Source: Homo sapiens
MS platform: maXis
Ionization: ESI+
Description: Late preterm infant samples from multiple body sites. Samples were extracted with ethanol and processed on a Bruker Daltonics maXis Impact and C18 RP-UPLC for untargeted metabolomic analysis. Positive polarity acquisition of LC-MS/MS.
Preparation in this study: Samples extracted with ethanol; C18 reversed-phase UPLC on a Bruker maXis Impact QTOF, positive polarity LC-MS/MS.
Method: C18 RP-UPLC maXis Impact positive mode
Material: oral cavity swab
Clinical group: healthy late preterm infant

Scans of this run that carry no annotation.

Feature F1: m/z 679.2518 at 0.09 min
strong (>30%): 365.137 337.105
medium (5-30%): 366.140 338.108
weak (<5%): 367.145

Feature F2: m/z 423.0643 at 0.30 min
strong (>30%): 365.106
medium (5-30%): 203.052 366.109 185.042 173.033 245.062 263.065 259.026 191.040
weak (<5%): 281.073 162.978 241.016 247.044 243.083 264.079 142.950 127.040 80.947 157.015 184.049 205.046 152.996 180.989 145.018 273.083 161.028 204.041 244.080

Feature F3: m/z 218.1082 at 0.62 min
strong (>30%): 218.109 215.023 105.035 179.001 197.010
medium (5-30%): 95.049 133.016 130.999 149.014

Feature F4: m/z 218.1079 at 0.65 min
strong (>30%): 215.023 105.035 197.013 218.107 95.048 179.005
medium (5-30%): 189.045 201.043 160.994 115.004

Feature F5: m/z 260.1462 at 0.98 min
strong (>30%): 171.086 180.091 217.075
medium (5-30%): 118.046 199.064 144.062 162.081 127.052 235.086 125.096 151.070
weak (<5%): 181.054 173.050 191.059 155.037 109.042 135.057 143.106 159.033 218.078 163.030 147.034 172.087 165.043 107.085 153.066

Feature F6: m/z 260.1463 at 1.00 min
strong (>30%): 171.086 180.091 217.075
medium (5-30%): 118.046 199.064 127.052 144.062 162.081 125.095 151.070 235.085
weak (<5%): 181.054 143.107 109.041 107.084 191.059 135.058 173.049 218.078 127.006 159.033 172.089 155.038 145.017 200.067 173.081 177.042 129.020

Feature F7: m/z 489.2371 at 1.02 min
strong (>30%): 329.127 311.117
medium (5-30%): 205.038 330.130 187.028 217.074 223.049 312.120 199.066 169.018 235.086 180.092 171.086
weak (<5%): 331.134 218.078 347.136 206.042 313.126

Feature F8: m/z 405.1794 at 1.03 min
strong (>30%): 217.075 245.070 263.080 235.086 199.064
medium (5-30%): 227.058 181.053 218.078 246.073
weak (<5%): 341.165 236.092 200.069 264.083 159.034 143.105

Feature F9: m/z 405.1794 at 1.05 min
strong (>30%): 217.074 245.069 199.064 263.081 235.085
medium (5-30%): 181.053 227.059 218.079
weak (<5%): 246.073 264.084 143.108 359.173 341.165 105.033

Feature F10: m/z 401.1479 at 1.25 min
strong (>30%): 215.057 233.071 197.050 261.065 243.055 217.076
medium (5-30%): 245.069 215.024 199.065 163.028 149.060 145.016 189.042 263.078 235.087 197.011 127.005 105.035 171.033 163.075 259.048 139.008 262.072 181.041 221.069 217.021 203.064 241.106

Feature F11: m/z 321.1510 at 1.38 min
strong (>30%): 303.141 321.153
medium (5-30%): 304.145 105.032
weak (<5%): 181.049 197.012 188.056

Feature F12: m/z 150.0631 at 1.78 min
strong (>30%): 105.034
medium (5-30%): 95.049 77.039 106.040
weak (<5%): 109.048
